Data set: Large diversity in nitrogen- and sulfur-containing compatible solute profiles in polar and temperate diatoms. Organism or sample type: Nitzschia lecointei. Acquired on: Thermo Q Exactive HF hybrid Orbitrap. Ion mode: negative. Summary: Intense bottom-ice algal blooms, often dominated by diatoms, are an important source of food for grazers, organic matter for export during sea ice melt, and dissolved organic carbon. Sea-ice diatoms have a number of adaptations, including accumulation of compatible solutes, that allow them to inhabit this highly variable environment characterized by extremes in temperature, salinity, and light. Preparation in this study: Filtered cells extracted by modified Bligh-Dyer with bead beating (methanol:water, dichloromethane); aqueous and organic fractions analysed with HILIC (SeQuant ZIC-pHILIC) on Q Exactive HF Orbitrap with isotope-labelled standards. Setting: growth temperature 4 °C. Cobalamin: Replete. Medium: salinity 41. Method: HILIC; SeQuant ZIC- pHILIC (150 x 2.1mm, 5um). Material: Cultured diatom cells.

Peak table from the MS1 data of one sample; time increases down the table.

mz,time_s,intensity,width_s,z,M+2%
68.013,603,4.1e5,4,-,-
148.051,603,3.4e5,6,-,-
122.035,603,2.0e5,11,-,-
138.066,603,1.9e5,5,-,-
125.035,603,1.5e5,4,-,-
198.078,603,1.3e5,6,-,-
201.077,603,9.3e4,8,-,-
60.869,603,5.3e5,12,-,-
273.121,605,7.3e5,16,-,-
157.051,605,2.0e5,14,-,-
64.000,605,1.3e5,16,-,-
179.035,606,1.3e5,11,-,-
123.901,607,2.3e5,57,-,-
264.066,607,1.3e5,12,-,-
125.899,607,1.0e5,13,-,-
199.170,607,6.6e4,5,-,-
283.629,608,7.9e4,11,-,-
214.079,609,2.4e5,7,-,-
87.044,609,1.5e5,32,-,-
135.044,609,1.2e5,9,-,-
144.975,609,9.0e4,8,-,-
169.098,610,1.3e5,21,-,-
231.087,610,1.2e5,7,-,-
61.017,611,4.8e5,26,-,-
302.147,611,4.2e5,11,-,-
61.004,611,2.1e5,7,-,-
72.008,611,1.3e5,29,-,-
60.869,611,5.6e5,11,-,-
61.027,611,3.1e5,23,-,-
72.992,611,1.9e5,47,-,-
253.003,611,1.1e5,9,-,-
202.083,612,3.9e5,11,-,-
129.003,612,3.7e5,18,-,-
282.102,612,1.3e5,14,-,-
193.014,613,3.1e5,12,-,-
144.981,613,2.1e5,15,-,-
329.074,613,1.8e5,6,-,-
198.992,613,1.5e5,11,-,-
237.026,614,3.6e5,14,1,-
597.154,614,2.8e5,6,-,-
60.957,614,2.1e5,4,-,-
110.993,614,1.4e5,17,-,-
146.024,614,1.2e5,31,-,-
731.194,614,1.0e5,4,-,-
463.115,615,3.7e5,9,1,-
195.033,615,3.6e5,9,-,-
74.024,615,3.0e5,18,-,-
149.024,615,1.2e5,12,-,-
183.014,616,4.0e5,11,-,-
198.078,616,1.7e5,7,-,-
60.947,617,4.3e5,18,-,-
87.044,617,1.3e5,17,-,-
228.070,617,8.8e4,6,-,-
61.036,618,3.1e5,19,-,-
161.056,618,2.7e5,16,-,-
189.077,618,2.0e5,25,-,-
227.460,618,1.2e5,18,-,-
132.056,618,7.4e5,11,-,-
121.051,618,3.5e5,9,-,-
131.035,618,3.0e5,8,-,-
118.040,618,2.8e5,9,-,-
119.053,618,1.9e5,8,-,-
173.046,618,8.2e4,4,-,-
84.008,619,1.9e5,45,-,-
308.171,619,1.1e5,11,-,-
88.987,619,9.4e4,9,-,-
138.066,621,2.0e5,8,-,-
143.107,621,1.7e5,55,-,-
288.195,621,1.6e5,5,-,-
144.056,621,1.3e5,7,-,-
61.017,622,6.6e5,22,-,-
214.080,622,2.2e5,27,-,-
187.061,622,1.9e5,22,-,-
328.125,622,1.7e5,10,-,-
87.019,622,1.2e5,12,-,-
209.066,623,1.1e5,11,-,-
181.071,623,8.5e4,7,-,-
73.028,624,1.2e5,37,-,-
125.899,624,1.0e5,9,-,-
372.152,625,3.8e5,10,-,-
114.935,625,2.5e5,44,-,-
60.980,627,2.8e5,16,-,-
61.009,627,1.4e5,21,-,-
148.051,628,7.2e5,5,-,-
136.051,628,6.3e5,4,-,-
507.193,628,3.5e5,8,-,-
97.040,628,2.0e5,18,-,-
162.067,628,1.9e5,4,-,-
177.078,628,1.8e5,13,-,-
404.559,628,7.4e4,5,-,-
60.957,629,3.0e5,62,-,-
275.063,629,2.3e5,11,-,-
116.933,629,1.2e5,15,-,-
316.089,630,3.3e5,8,-,-
275.075,630,2.8e5,11,-,-
339.904,630,1.4e5,11,-,-
65.997,631,2.8e5,6,-,-
227.457,632,2.0e5,26,-,-
61.998,632,1.8e5,11,-,-
429.162,633,1.3e5,7,-,-
